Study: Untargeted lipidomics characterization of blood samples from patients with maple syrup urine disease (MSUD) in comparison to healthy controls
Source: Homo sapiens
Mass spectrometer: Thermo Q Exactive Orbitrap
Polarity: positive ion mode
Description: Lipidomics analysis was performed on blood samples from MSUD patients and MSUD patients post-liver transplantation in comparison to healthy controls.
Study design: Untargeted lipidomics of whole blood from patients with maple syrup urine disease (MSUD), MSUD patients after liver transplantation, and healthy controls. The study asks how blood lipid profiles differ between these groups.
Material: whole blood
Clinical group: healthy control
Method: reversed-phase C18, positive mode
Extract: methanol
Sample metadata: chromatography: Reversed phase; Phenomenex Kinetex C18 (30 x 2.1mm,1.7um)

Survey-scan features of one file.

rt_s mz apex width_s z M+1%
11 331.044 3.8e7 3 - -
11 350.015 8.5e6 3 - -
11 613.158 7.5e6 3 - -
11 266.966 6.4e5 6 - -
12 337.049 2.1e7 4 1 20
12 353.026 1.8e7 4 - -
12 369.001 4.9e6 4 - -
12 349.017 2.8e6 3 - -
12 349.054 2.6e6 4 - -
12 371.036 2.0e6 4 - -
12 130.050 1.3e6 4 - -
12 351.012 1.0e6 4 - -
13 162.113 3.2e7 5 - -
13 204.123 1.8e7 5 - -
13 241.155 1.0e7 4 - -
13 146.118 4.6e6 6 - -
13 191.040 2.2e6 5 - -
13 137.046 2.1e6 5 - -
13 396.988 2.0e6 4 - -
13 390.011 1.3e6 4 - -
13 169.059 1.0e6 4 - -
13 154.059 9.5e5 5 - -
13 188.071 9.2e5 4 - -
13 156.077 7.4e5 5 - -
13 393.018 5.9e5 6 - -
13 405.985 5.1e5 5 - -
13 406.957 4.9e5 5 - -
13 450.938 4.8e5 4 - -
13 408.992 4.0e5 5 - -
13 138.055 3.3e5 4 - -
13 384.003 2.7e5 10 - -
15 219.027 3.6e6 4 - -
15 140.068 3.2e6 5 - -
15 244.954 2.0e6 4 - -
15 170.033 1.6e6 5 - -
15 207.014 1.5e6 6 - -
15 412.962 1.3e6 6 - -
15 180.904 1.3e6 10 - -
15 152.022 1.2e6 5 - -
15 132.102 1.1e6 6 - -
15 135.003 1.0e6 5 - -
15 150.977 9.6e5 5 - -
15 164.930 8.4e5 5 - -
15 166.086 6.8e5 7 - -
15 176.066 6.5e5 5 - -
15 225.035 6.1e5 5 - -
15 216.015 3.6e5 9 - -
15 142.948 3.3e5 7 - -
15 158.922 3.1e5 12 - -
15 414.960 2.8e5 5 - -
16 156.042 4.8e6 5 - -
16 276.902 4.2e6 7 - -
16 260.928 4.2e6 5 - -
16 278.899 2.0e6 6 - -
16 200.069 1.7e6 4 - -
16 285.100 1.5e6 5 1 17
16 262.925 1.5e6 5 - -
16 196.878 1.5e6 11 - -
16 424.934 1.1e6 5 - -
16 358.905 1.1e6 6 - -
16 314.983 9.4e5 5 - -
16 166.951 7.6e5 7 - -
16 506.937 7.0e5 5 - -
16 241.009 6.7e5 6 - -
16 195.088 6.0e5 5 - -
16 192.015 5.9e5 5 - -
16 279.111 5.8e5 4 - -
16 222.988 5.7e5 7 - -
16 514.842 5.7e5 4 - -
16 516.838 5.6e5 4 - -
16 296.066 5.2e5 6 - -
16 360.902 4.8e5 6 - -
16 428.937 4.7e5 8 - -
16 532.812 4.2e5 5 - -
16 426.931 4.2e5 6 - -
16 530.815 4.1e5 5 - -
16 478.991 3.7e5 6 - -
16 614.815 3.7e5 5 - -
16 448.811 3.5e5 5 - -
16 450.809 3.4e5 5 - -
16 241.998 3.2e5 5 - -
16 256.983 2.9e5 5 - -
16 344.928 2.8e5 6 - -
16 348.886 2.7e5 7 - -
17 268.998 9.1e6 7 1 7
17 186.995 5.6e6 10 1 6
17 292.876 4.3e6 7 - -
17 294.873 2.2e6 7 - -
17 456.882 1.9e6 7 1 9
17 440.908 1.8e6 6 - -
17 538.885 1.8e6 6 - -
17 351.001 1.7e6 7 - -
17 554.859 1.6e6 7 - -
17 433.004 1.6e6 7 - -
17 620.887 1.3e6 6 - -
17 242.962 1.3e6 6 - -
17 522.911 1.3e6 6 - -
17 612.984 1.1e6 6 - -
17 540.882 8.9e5 6 - -
17 442.905 8.6e5 6 - -
17 374.879 7.5e5 7 - -
17 638.860 7.3e5 5 - -
17 510.939 6.7e5 5 - -
17 604.914 6.6e5 6 - -
17 515.007 6.5e5 7 - -
17 330.957 6.3e5 6 - -
17 702.890 5.8e5 5 - -
17 494.965 5.8e5 6 - -
17 524.909 5.7e5 6 - -
17 622.886 5.4e5 5 - -
17 720.862 5.4e5 5 - -
17 800.866 5.0e5 5 - -
17 898.843 4.4e5 5 - -
17 376.876 4.3e5 7 - -
17 694.987 4.0e5 6 - -
17 592.941 3.7e5 5 - -
17 296.871 3.5e5 7 - -
17 784.893 3.5e5 5 - -
17 608.914 3.4e5 5 - -
17 802.866 3.2e5 5 - -
17 526.912 3.0e5 5 - -
17 346.931 2.9e5 5 - -
17 422.942 2.9e5 5 - -
17 576.967 2.7e5 6 - -
17 128.954 2.7e5 5 - -
17 882.870 2.5e5 5 - -
18 300.946 3.5e7 6 1 7
18 284.972 2.8e7 7 1 7
18 136.940 2.5e7 7 1 2
18 316.920 2.4e7 6 1 6
18 218.943 2.4e7 7 1 4
18 382.949 1.6e7 6 1 9
18 398.923 1.5e7 6 1 9
18 480.926 1.4e7 6 1 12
18 464.952 1.2e7 7 1 10
18 202.969 1.2e7 9 1 5
18 234.917 9.3e6 7 1 4
18 562.929 8.5e6 6 1 12
18 496.900 8.5e6 6 1 11
18 366.975 8.3e6 7 1 9
18 578.903 7.0e6 6 1 14
18 414.897 6.5e6 6 1 8
18 448.978 6.1e6 7 1 11
18 332.894 6.1e6 6 1 7
18 546.955 5.9e6 7 1 16
18 594.876 4.3e6 6 1 15
18 160.901 4.2e6 5 - -
18 660.905 4.2e6 6 1 16
18 644.931 4.0e6 6 1 17
18 176.875 3.8e6 5 - -
18 676.879 3.4e6 6 1 12
18 512.874 3.2e6 6 1 13
18 530.981 2.8e6 7 1 13
18 742.908 2.6e6 6 1 16
18 628.958 2.5e6 6 1 14
18 758.882 2.4e6 6 1 17
18 324.907 2.3e6 5 - -
18 726.934 2.0e6 6 1 19
18 340.881 1.7e6 5 - -
18 824.911 1.6e6 6 1 21
18 258.936 1.6e6 5 - -
18 840.885 1.6e6 6 1 15
18 472.855 1.5e6 7 - -
18 144.927 1.5e6 6 - -
18 610.850 1.4e6 6 - -
18 774.855 1.4e6 5 1 19
18 692.853 1.3e6 6 - -
18 274.909 1.2e6 5 - -
18 636.861 1.2e6 5 - -
18 710.960 1.2e6 6 - -
18 422.884 1.1e6 5 - -
18 308.933 1.1e6 5 - -
18 556.856 1.0e6 7 - -
18 570.832 9.9e5 6 - -
18 856.858 9.4e5 6 1 19
18 718.864 9.3e5 5 - -
18 212.852 9.3e5 10 - -
18 602.864 9.3e5 5 - -
18 586.890 9.3e5 5 - -
18 406.910 9.1e5 5 - -
18 808.937 9.0e5 6 - -
18 504.887 9.0e5 5 - -
18 178.873 8.5e5 5 - -
18 938.861 8.3e5 6 - -
18 474.853 8.2e5 6 - -
18 652.835 8.2e5 6 - -
18 520.861 8.2e5 4 - -
18 488.913 7.5e5 5 - -
18 734.838 7.5e5 6 - -
18 572.830 7.4e5 5 - -
18 922.888 7.3e5 6 - -
18 308.849 7.2e5 6 - -
18 146.019 6.8e5 10 - -
18 618.838 6.7e5 4 - -
18 430.871 6.7e5 5 - -
18 438.858 6.7e5 4 - -
18 654.834 6.2e5 6 - -
18 668.893 6.2e5 4 - -
18 570.916 6.1e5 5 - -
18 694.851 6.1e5 5 - -
